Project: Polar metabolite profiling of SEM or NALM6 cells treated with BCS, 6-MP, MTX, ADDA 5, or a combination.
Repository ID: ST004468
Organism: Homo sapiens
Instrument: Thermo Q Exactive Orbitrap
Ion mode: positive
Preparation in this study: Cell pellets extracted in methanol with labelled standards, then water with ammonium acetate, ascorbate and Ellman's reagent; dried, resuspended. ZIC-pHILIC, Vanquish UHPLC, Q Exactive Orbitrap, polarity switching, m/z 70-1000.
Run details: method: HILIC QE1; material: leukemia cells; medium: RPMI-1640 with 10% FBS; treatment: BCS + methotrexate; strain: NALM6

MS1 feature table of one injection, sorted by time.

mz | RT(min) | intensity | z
115.050 | 7.52 | 3.3e5 | -
722.509 | 7.52 | 3.0e5 | -
210.060 | 7.52 | 2.9e5 | -
389.056 | 7.52 | 2.8e5 | -
396.199 | 7.52 | 2.5e5 | -
297.069 | 7.52 | 2.4e5 | -
258.067 | 7.52 | 2.2e5 | -
205.082 | 7.52 | 1.8e5 | -
349.123 | 7.52 | 1.6e5 | -
124.073 | 7.52 | 1.5e5 | -
162.039 | 7.52 | 1.5e5 | -
150.055 | 7.52 | 1.4e5 | -
132.085 | 7.55 | 8.1e5 | -
208.045 | 7.55 | 7.7e5 | -
132.083 | 7.55 | 7.6e5 | -
256.104 | 7.55 | 7.4e5 | -
334.124 | 7.55 | 7.3e5 | -
199.060 | 7.55 | 6.8e5 | -
159.076 | 7.55 | 6.2e5 | -
258.087 | 7.55 | 5.8e5 | -
232.042 | 7.55 | 5.6e5 | -
190.034 | 7.55 | 5.0e5 | -
217.081 | 7.55 | 5.0e5 | -
143.045 | 7.55 | 4.6e5 | -
275.076 | 7.55 | 4.4e5 | -
258.136 | 7.55 | 3.9e5 | -
335.037 | 7.55 | 3.4e5 | -
181.037 | 7.55 | 3.3e5 | -
395.015 | 7.55 | 3.0e5 | -
307.113 | 7.55 | 2.6e5 | -
347.059 | 7.55 | 2.4e5 | -
358.114 | 7.55 | 2.4e5 | -
294.115 | 7.55 | 2.4e5 | -
159.051 | 7.55 | 2.3e5 | -
335.081 | 7.55 | 2.3e5 | -
300.069 | 7.55 | 2.2e5 | -
225.071 | 7.55 | 2.2e5 | -
239.139 | 7.55 | 2.2e5 | -
216.069 | 7.55 | 2.2e5 | -
240.107 | 7.55 | 2.2e5 | -
237.108 | 7.55 | 2.1e5 | -
581.993 | 7.55 | 2.1e5 | -
396.113 | 7.55 | 2.1e5 | -
144.029 | 7.55 | 1.9e5 | -
352.123 | 7.55 | 1.9e5 | -
331.113 | 7.55 | 1.8e5 | -
322.124 | 7.55 | 1.7e5 | -
141.029 | 7.55 | 1.7e5 | -
182.044 | 7.55 | 1.5e5 | -
289.040 | 7.55 | 1.5e5 | -
312.092 | 7.55 | 1.5e5 | -
240.050 | 7.55 | 1.5e5 | -
789.617 | 7.55 | 1.4e5 | -
304.113 | 7.55 | 1.4e5 | -
289.102 | 7.55 | 1.2e5 | -
746.603 | 7.55 | 1.2e5 | -
173.055 | 7.58 | 8.5e5 | -
129.065 | 7.58 | 5.4e5 | -
205.191 | 7.58 | 3.4e5 | -
177.087 | 7.58 | 2.2e5 | -
253.118 | 7.58 | 1.8e5 | -
345.092 | 7.58 | 1.6e5 | -
244.093 | 7.58 | 1.5e5 | -
91.723 | 7.58 | 1.5e5 | -
72.081 | 7.58 | 1.5e5 | -
460.203 | 7.61 | 7.3e5 | -
518.256 | 7.61 | 6.9e5 | 1
721.506 | 7.61 | 6.5e5 | -
358.124 | 7.61 | 4.9e5 | -
506.256 | 7.61 | 4.3e5 | -
228.110 | 7.61 | 4.1e5 | -
212.102 | 7.61 | 3.1e5 | -
548.228 | 7.61 | 2.4e5 | -
91.058 | 7.61 | 2.2e5 | -
182.190 | 7.61 | 1.9e5 | -
102.091 | 7.61 | 1.8e5 | -
167.154 | 7.61 | 1.7e5 | -
365.118 | 7.61 | 1.3e5 | -
391.134 | 7.61 | 1.1e5 | -
178.159 | 7.61 | 1.0e5 | -
430.108 | 7.63 | 8.3e5 | -
139.050 | 7.63 | 4.3e5 | -
290.086 | 7.63 | 3.4e5 | -
267.118 | 7.63 | 2.2e5 | -
249.119 | 7.63 | 2.0e5 | -
378.150 | 7.63 | 1.8e5 | -
370.052 | 7.63 | 1.7e5 | -
272.076 | 7.63 | 1.6e5 | -
445.177 | 7.63 | 1.5e5 | -
787.603 | 7.63 | 1.4e5 | -
141.999 | 7.66 | 6.5e5 | -
113.034 | 7.66 | 5.0e5 | -
374.130 | 7.66 | 2.8e5 | -
329.145 | 7.66 | 2.4e5 | -
277.066 | 7.66 | 1.7e5 | -
378.169 | 7.66 | 1.2e5 | -
157.060 | 7.69 | 6.1e5 | -
355.067 | 7.69 | 4.4e5 | -
344.058 | 7.69 | 2.0e5 | -
223.092 | 7.69 | 1.9e5 | -
370.167 | 7.69 | 1.9e5 | -
391.098 | 7.69 | 1.8e5 | -
389.020 | 7.69 | 1.4e5 | -
412.389 | 7.69 | 1.4e5 | -
255.060 | 7.69 | 1.2e5 | -
417.113 | 7.69 | 1.2e5 | -
412.098 | 7.69 | 1.2e5 | -
410.373 | 7.71 | 1.2e5 | -
72.068 | 7.74 | 7.0e5 | -
189.196 | 7.74 | 3.5e5 | -
381.171 | 7.74 | 8.2e4 | -
124.082 | 7.77 | 8.0e5 | -
419.081 | 7.77 | 4.2e5 | -
337.135 | 7.77 | 4.1e5 | -
706.009 | 7.77 | 3.9e5 | 1
686.097 | 7.77 | 3.7e5 | -
386.162 | 7.77 | 2.5e5 | -
73.790 | 7.77 | 2.4e5 | -
542.068 | 7.77 | 2.2e5 | -
461.358 | 7.77 | 2.1e5 | -
73.789 | 7.77 | 1.7e5 | -
362.157 | 7.77 | 1.6e5 | -
503.230 | 7.77 | 1.6e5 | -
411.049 | 7.77 | 1.6e5 | -
112.075 | 7.77 | 1.6e5 | -
314.134 | 7.77 | 1.5e5 | -
406.097 | 7.77 | 1.5e5 | -
228.232 | 7.77 | 1.4e5 | -
248.096 | 7.77 | 1.3e5 | -
356.167 | 7.77 | 1.2e5 | -
174.127 | 7.77 | 1.2e5 | -
150.127 | 7.77 | 1.2e5 | -
214.180 | 7.77 | 1.1e5 | -
151.096 | 7.77 | 1.0e5 | -
204.050 | 7.77 | 9.0e4 | -
207.097 | 7.79 | 1.5e5 | -
338.157 | 7.79 | 8.9e4 | -
130.044 | 7.82 | 5.2e5 | -
151.047 | 7.82 | 3.7e5 | -
191.040 | 7.82 | 2.8e5 | -
205.129 | 7.82 | 2.2e5 | -
437.092 | 7.82 | 2.2e5 | -
582.988 | 7.82 | 2.2e5 | -
135.080 | 7.82 | 1.5e5 | -
141.138 | 7.82 | 1.4e5 | -
179.081 | 7.82 | 1.3e5 | -
184.181 | 7.82 | 1.3e5 | -
202.108 | 7.82 | 1.1e5 | -
154.061 | 7.82 | 1.1e5 | -
433.331 | 7.82 | 9.8e4 | -
139.086 | 7.82 | 9.2e4 | -
196.119 | 7.85 | 2.9e5 | -
124.096 | 7.85 | 2.7e5 | -
158.096 | 7.85 | 2.7e5 | -
166.108 | 7.85 | 2.1e5 | -
190.049 | 7.85 | 1.5e5 | -
197.092 | 7.85 | 1.2e5 | -
85.076 | 7.87 | 1.1e5 | -
282.132 | 7.87 | 8.2e4 | -
169.985 | 7.90 | 3.3e5 | -
110.027 | 7.93 | 7.9e5 | -
147.068 | 7.93 | 5.5e5 | -
201.050 | 7.93 | 5.4e5 | -
147.028 | 7.93 | 4.3e5 | -
183.040 | 7.93 | 2.7e5 | -
136.021 | 7.93 | 2.0e5 | -
522.119 | 7.93 | 2.0e5 | -
126.025 | 7.93 | 1.9e5 | -
147.055 | 7.93 | 1.8e5 | -
200.183 | 7.93 | 1.5e5 | -
153.029 | 7.93 | 1.2e5 | -
150.026 | 7.93 | 1.1e5 | -
250.105 | 7.93 | 7.7e4 | -
271.094 | 7.93 | 7.4e4 | -
131.047 | 7.95 | 4.5e5 | -
130.054 | 7.95 | 4.3e5 | -
147.066 | 7.95 | 2.8e5 | -
130.010 | 7.95 | 2.2e5 | -
203.062 | 7.95 | 1.5e5 | -
130.041 | 7.95 | 1.4e5 | -
239.148 | 7.95 | 1.2e5 | -
167.048 | 7.98 | 4.7e5 | -
219.061 | 7.98 | 3.9e5 | -
155.045 | 7.98 | 3.6e5 | -
348.140 | 7.98 | 3.1e5 | -
108.011 | 7.98 | 3.0e5 | -
473.119 | 7.98 | 3.0e5 | -
243.097 | 7.98 | 2.9e5 | -
523.047 | 7.98 | 2.4e5 | -
143.048 | 7.98 | 2.0e5 | -
379.086 | 7.98 | 1.8e5 | -
221.003 | 7.98 | 1.6e5 | -
773.074 | 7.98 | 1.6e5 | -
127.021 | 7.98 | 1.5e5 | -
274.055 | 7.98 | 1.5e5 | -
463.118 | 7.98 | 1.3e5 | -
174.087 | 7.98 | 1.2e5 | -
234.148 | 7.98 | 1.1e5 | -
199.144 | 7.98 | 1.0e5 | -
312.126 | 7.98 | 9.5e4 | -
107.060 | 7.98 | 9.2e4 | -
361.182 | 8.01 | 3.4e5 | -
143.056 | 8.01 | 3.3e5 | -
147.123 | 8.01 | 2.9e5 | -
398.032 | 8.01 | 2.3e5 | -
273.018 | 8.01 | 1.8e5 | -
147.091 | 8.01 | 1.5e5 | -
290.240 | 8.01 | 1.1e5 | -
82.052 | 8.03 | 2.2e5 | -
301.114 | 8.03 | 1.3e5 | -
415.008 | 8.03 | 9.8e4 | -
87.055 | 8.06 | 7.6e5 | -
124.080 | 8.06 | 4.7e5 | -
219.069 | 8.06 | 1.5e5 | -
124.072 | 8.06 | 1.2e5 | -
269.106 | 8.09 | 2.7e5 | -
234.080 | 8.09 | 2.5e5 | -
152.016 | 8.09 | 1.5e5 | -
206.065 | 8.11 | 7.3e5 | -
234.060 | 8.11 | 4.4e5 | -
394.078 | 8.11 | 4.0e5 | -
190.071 | 8.11 | 3.3e5 | -
178.108 | 8.11 | 2.6e5 | -
80.049 | 8.11 | 2.6e5 | -
353.071 | 8.11 | 2.1e5 | -
337.030 | 8.11 | 2.0e5 | -
163.071 | 8.11 | 1.3e5 | -
476.069 | 8.11 | 1.3e5 | -
378.083 | 8.14 | 7.9e5 | -
146.980 | 8.14 | 4.0e5 | -
95.013 | 8.14 | 3.2e5 | -
236.076 | 8.14 | 2.9e5 | -
74.023 | 8.14 | 2.8e5 | -
259.092 | 8.14 | 2.6e5 | -
386.092 | 8.14 | 2.4e5 | -
377.087 | 8.14 | 2.3e5 | -
344.097 | 8.14 | 1.7e5 | -
375.040 | 8.14 | 1.5e5 | -
230.027 | 8.14 | 1.5e5 | -
419.111 | 8.14 | 1.5e5 | -
456.058 | 8.14 | 1.3e5 | -
264.084 | 8.14 | 1.2e5 | -
159.028 | 8.14 | 1.1e5 | -
144.982 | 8.17 | 8.9e5 | -
336.090 | 8.17 | 8.7e5 | -
166.071 | 8.17 | 6.7e5 | -
174.039 | 8.17 | 6.6e5 | -
276.071 | 8.17 | 6.6e5 | -
351.043 | 8.17 | 6.5e5 | -
291.082 | 8.17 | 6.5e5 | -
360.060 | 8.17 | 6.3e5 | -
215.066 | 8.17 | 6.2e5 | -
209.076 | 8.17 | 6.1e5 | -
537.041 | 8.17 | 5.5e5 | -
227.066 | 8.17 | 5.2e5 | -
194.066 | 8.17 | 5.2e5 | -
364.123 | 8.17 | 5.1e5 | -
266.087 | 8.17 | 4.5e5 | -
248.076 | 8.17 | 4.5e5 | -
382.042 | 8.17 | 4.3e5 | -
178.071 | 8.17 | 4.1e5 | -
210.060 | 8.17 | 4.1e5 | -
493.110 | 8.17 | 4.1e5 | -
381.113 | 8.17 | 3.8e5 | -
361.085 | 8.17 | 3.8e5 | -
197.055 | 8.17 | 3.7e5 | -
264.071 | 8.17 | 3.6e5 | -
192.086 | 8.17 | 3.6e5 | -
232.042 | 8.17 | 3.2e5 | -
188.055 | 8.17 | 3.2e5 | -
363.114 | 8.17 | 3.0e5 | -
344.072 | 8.17 | 3.0e5 | -
155.045 | 8.17 | 2.9e5 | -
324.092 | 8.17 | 2.7e5 | -
365.105 | 8.17 | 2.7e5 | -
318.080 | 8.17 | 2.5e5 | -
399.012 | 8.17 | 2.5e5 | -
311.050 | 8.17 | 2.4e5 | -
421.108 | 8.17 | 2.4e5 | -
113.023 | 8.17 | 2.3e5 | -
222.097 | 8.17 | 2.3e5 | -
224.076 | 8.17 | 2.2e5 | -
447.105 | 8.17 | 2.1e5 | -
352.087 | 8.17 | 2.1e5 | -
375.051 | 8.17 | 2.0e5 | -
199.021 | 8.17 | 2.0e5 | -
216.050 | 8.17 | 1.9e5 | -
345.042 | 8.17 | 1.8e5 | -
276.998 | 8.17 | 1.8e5 | -
391.047 | 8.17 | 1.8e5 | -
287.087 | 8.17 | 1.7e5 | -
196.081 | 8.17 | 1.5e5 | -
786.599 | 8.17 | 1.5e5 | -
166.050 | 8.17 | 1.5e5 | -
296.051 | 8.17 | 1.5e5 | -
332.097 | 8.17 | 1.5e5 | -
344.058 | 8.17 | 1.4e5 | -
348.091 | 8.17 | 1.4e5 | -
359.108 | 8.17 | 1.3e5 | -
378.102 | 8.17 | 1.3e5 | -
145.060 | 8.17 | 1.2e5 | -
426.123 | 8.17 | 1.1e5 | -
111.007 | 8.17 | 1.0e5 | -
223.071 | 8.17 | 1.0e5 | -
199.071 | 8.17 | 1.0e5 | -
141.018 | 8.19 | 8.8e5 | -
136.061 | 8.19 | 7.2e5 | -
104.070 | 8.19 | 6.9e5 | -
303.082 | 8.19 | 5.9e5 | -
339.103 | 8.19 | 5.7e5 | -
129.018 | 8.19 | 3.7e5 | -
296.097 | 8.19 | 3.7e5 | -
393.102 | 8.19 | 3.5e5 | -
274.103 | 8.19 | 3.4e5 | -
164.055 | 8.19 | 3.0e5 | -
384.077 | 8.19 | 2.9e5 | -
238.092 | 8.19 | 2.9e5 | -
370.097 | 8.19 | 2.9e5 | -
231.061 | 8.19 | 2.8e5 | -
249.071 | 8.19 | 2.8e5 | -
483.108 | 8.19 | 2.8e5 | -
626.978 | 8.19 | 2.8e5 | -
295.113 | 8.19 | 2.8e5 | -
316.064 | 8.19 | 2.7e5 | -
285.069 | 8.19 | 2.6e5 | -
272.087 | 8.19 | 2.5e5 | -
323.108 | 8.19 | 2.4e5 | -
176.055 | 8.19 | 2.3e5 | -
134.057 | 8.19 | 2.3e5 | -
120.044 | 8.19 | 2.3e5 | -
320.108 | 8.19 | 1.9e5 | -
377.118 | 8.19 | 1.9e5 | -
334.076 | 8.19 | 1.7e5 | -
326.107 | 8.19 | 1.7e5 | -
380.118 | 8.19 | 1.6e5 | -
100.039 | 8.19 | 1.6e5 | -
379.136 | 8.19 | 1.6e5 | -
209.055 | 8.19 | 1.6e5 | -
377.029 | 8.19 | 1.5e5 | -
403.098 | 8.19 | 1.4e5 | -
208.081 | 8.19 | 1.3e5 | -
246.108 | 8.19 | 1.3e5 | -
87.044 | 8.19 | 1.3e5 | -
363.103 | 8.19 | 1.2e5 | -
128.070 | 8.19 | 1.2e5 | -
423.124 | 8.19 | 1.2e5 | -
366.103 | 8.19 | 1.1e5 | -
349.087 | 8.19 | 1.0e5 | -
392.118 | 8.19 | 9.5e4 | -
252.107 | 8.22 | 6.6e5 | -
290.098 | 8.22 | 5.9e5 | -
175.071 | 8.22 | 3.4e5 | -
219.097 | 8.22 | 2.2e5 | -
235.092 | 8.22 | 1.7e5 | -
322.112 | 8.22 | 1.5e5 | -
170.044 | 8.22 | 1.4e5 | -
390.102 | 8.22 | 1.1e5 | -
350.119 | 8.22 | 9.4e4 | -
508.109 | 8.25 | 3.6e5 | -
106.086 | 8.25 | 1.8e5 | -
197.091 | 8.25 | 8.5e4 | -
85.048 | 8.27 | 6.8e5 | -
498.108 | 8.30 | 7.1e5 | -
148.052 | 8.30 | 6.6e5 | -
130.045 | 8.30 | 3.8e5 | -
148.047 | 8.30 | 3.6e5 | -
148.070 | 8.30 | 3.6e5 | -
181.990 | 8.30 | 1.9e5 | -
148.044 | 8.30 | 1.8e5 | -
124.093 | 8.33 | 6.5e5 | -
148.108 | 8.33 | 5.7e5 | -
91.723 | 8.33 | 1.4e5 | -
124.075 | 8.33 | 1.3e5 | -
124.099 | 8.33 | 1.3e5 | -
185.070 | 8.35 | 8.4e5 | -
131.034 | 8.35 | 7.9e5 | -
184.084 | 8.35 | 7.2e5 | -
351.033 | 8.35 | 4.1e5 | -
172.060 | 8.35 | 3.7e5 | -
184.139 | 8.35 | 3.7e5 | -
85.028 | 8.35 | 3.4e5 | -
399.129 | 8.35 | 3.4e5 | -
389.120 | 8.35 | 3.0e5 | -
184.089 | 8.35 | 2.6e5 | -
340.087 | 8.35 | 2.5e5 | -
232.092 | 8.35 | 2.4e5 | -
203.114 | 8.35 | 1.8e5 | -
107.060 | 8.35 | 1.3e5 | -
192.024 | 8.35 | 1.2e5 | -
124.999 | 8.38 | 8.0e5 | -
241.081 | 8.38 | 7.3e5 | -
238.044 | 8.38 | 5.6e5 | -
302.098 | 8.38 | 4.1e5 | -
198.052 | 8.38 | 3.8e5 | -
156.042 | 8.38 | 3.8e5 | -
222.029 | 8.38 | 3.4e5 | -
148.049 | 8.38 | 3.4e5 | -
195.122 | 8.38 | 2.6e5 | -
461.357 | 8.38 | 1.8e5 | -
99.055 | 8.38 | 1.8e5 | -
